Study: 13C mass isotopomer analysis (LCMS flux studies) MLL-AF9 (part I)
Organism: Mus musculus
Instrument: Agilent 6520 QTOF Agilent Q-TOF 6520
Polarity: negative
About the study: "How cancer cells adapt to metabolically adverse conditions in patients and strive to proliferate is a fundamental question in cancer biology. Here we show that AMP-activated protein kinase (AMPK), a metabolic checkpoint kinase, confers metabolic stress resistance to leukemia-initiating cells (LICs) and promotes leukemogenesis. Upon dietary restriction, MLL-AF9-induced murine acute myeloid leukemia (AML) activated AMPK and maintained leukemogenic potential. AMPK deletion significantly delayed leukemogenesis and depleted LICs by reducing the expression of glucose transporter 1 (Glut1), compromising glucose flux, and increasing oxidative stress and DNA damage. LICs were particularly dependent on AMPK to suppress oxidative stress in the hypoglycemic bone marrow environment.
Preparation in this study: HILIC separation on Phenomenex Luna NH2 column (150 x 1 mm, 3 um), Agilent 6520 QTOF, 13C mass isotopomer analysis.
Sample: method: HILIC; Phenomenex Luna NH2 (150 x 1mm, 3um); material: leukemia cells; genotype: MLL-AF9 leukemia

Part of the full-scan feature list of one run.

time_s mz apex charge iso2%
1038 168.990 6.6e3 - -
1045 424.976 7.0e3 - -
1046 465.284 1.3e4 1 7
1047 402.994 1.1e5 1 8
1051 158.924 6.0e3 - -
1052 426.021 4.5e5 1 6
1052 448.003 2.1e4 1 8
1052 503.998 1.9e4 1 -
1052 853.051 9.9e3 1 19
1052 430.034 9.3e3 1 8
1052 346.056 7.8e3 1 -
1052 483.979 7.3e3 1 65
1053 463.976 1.6e4 1 13
1063 175.041 5.8e3 - -
1087 462.065 3.6e4 1 9
1088 500.021 8.4e3 1 18
1088 230.528 7.6e3 2 -
1091 338.988 1.7e4 1 -
1091 340.995 7.0e3 1 19
1097 442.016 1.8e4 1 7
1112 744.084 7.2e3 1 -
1121 481.976 9.1e3 - -
1129 402.994 6.2e3 1 14
1131 482.960 3.4e4 1 9
1131 520.916 1.1e4 1 17
1134 426.021 2.4e4 1 -
1135 505.987 1.5e5 1 7
1135 543.943 4.9e4 1 14
1135 527.968 1.1e4 1 12
1135 581.899 9.7e3 - -
1135 565.930 5.8e3 1 19
1157 247.040 6.7e3 - -
1326 208.934 1.1e4 - -
1374 330.918 1.2e4 - -
1375 259.920 9.4e3 - -
1385 314.905 7.2e3 1 -
1397 276.931 6.1e3 - -
1403 257.924 1.2e4 - -
1404 258.921 4.8e4 - -
1419 260.919 6.3e3 1 7
1457 336.898 1.5e4 - -
1459 312.907 1.5e4 - -
1488 980.016 2.1e4 1 6
1488 996.011 1.9e4 1 -
1488 805.984 1.1e4 - -
1578 173.957 7.3e3 - -
1580 172.957 6.4e4 - -
1580 232.924 2.9e4 - -
1581 174.954 6.4e3 - -
1584 154.947 4.9e4 - -
1584 136.936 1.4e4 - -
1586 292.891 9.4e3 - -
1596 293.174 7.0e3 1 -
1605 235.180 3.7e4 - -
1605 271.154 1.5e4 - -
1606 236.178 7.7e3 - -
1612 211.078 7.8e4 1 5
1612 271.100 5.0e4 1 6
1612 93.034 3.9e4 1 -
1612 59.014 3.0e4 - -
1612 325.033 1.9e4 1 44
1612 289.056 1.7e4 1 13
1613 227.200 6.6e3 1 -
1614 265.146 7.6e3 - -
1615 297.152 6.6e3 1 -
1617 399.051 2.7e4 1 48
1619 311.167 1.2e4 1 9
1622 255.232 2.5e4 1 -
1622 325.182 1.0e4 1 14
1625 285.097 1.7e5 1 10
1625 345.116 3.5e4 1 -
1625 321.074 2.1e4 1 49
1626 459.017 1.2e4 1 -
1626 461.023 7.3e3 1 -
1627 339.198 7.5e3 1 -
1628 473.069 1.2e4 1 51
1634 519.109 2.7e5 1 49
1634 283.263 8.6e3 1 -
1636 383.066 2.2e4 1 71
1636 347.089 6.2e3 1 40
1641 533.036 1.2e4 1 61
1641 957.510 6.9e3 2 -
1642 395.092 1.5e4 1 53
1642 223.027 8.2e3 - -
1643 359.116 4.7e4 1 18
1646 543.098 2.7e4 1 31
1647 579.075 6.3e4 1 55
1648 441.131 1.7e6 1 43
1648 405.155 7.3e5 1 11
1648 465.174 2.8e5 1 13
1648 593.127 5.2e4 1 60
1648 599.230 3.1e4 1 23
1648 539.140 1.2e4 1 28
1648 311.113 7.2e3 1 13
1648 597.114 6.6e3 1 -
1655 760.512 1.6e5 1 12
1657 834.528 4.0e4 1 -
1657 457.065 6.2e3 1 36
1658 455.059 1.1e4 1 -
1659 653.094 4.6e4 1 66
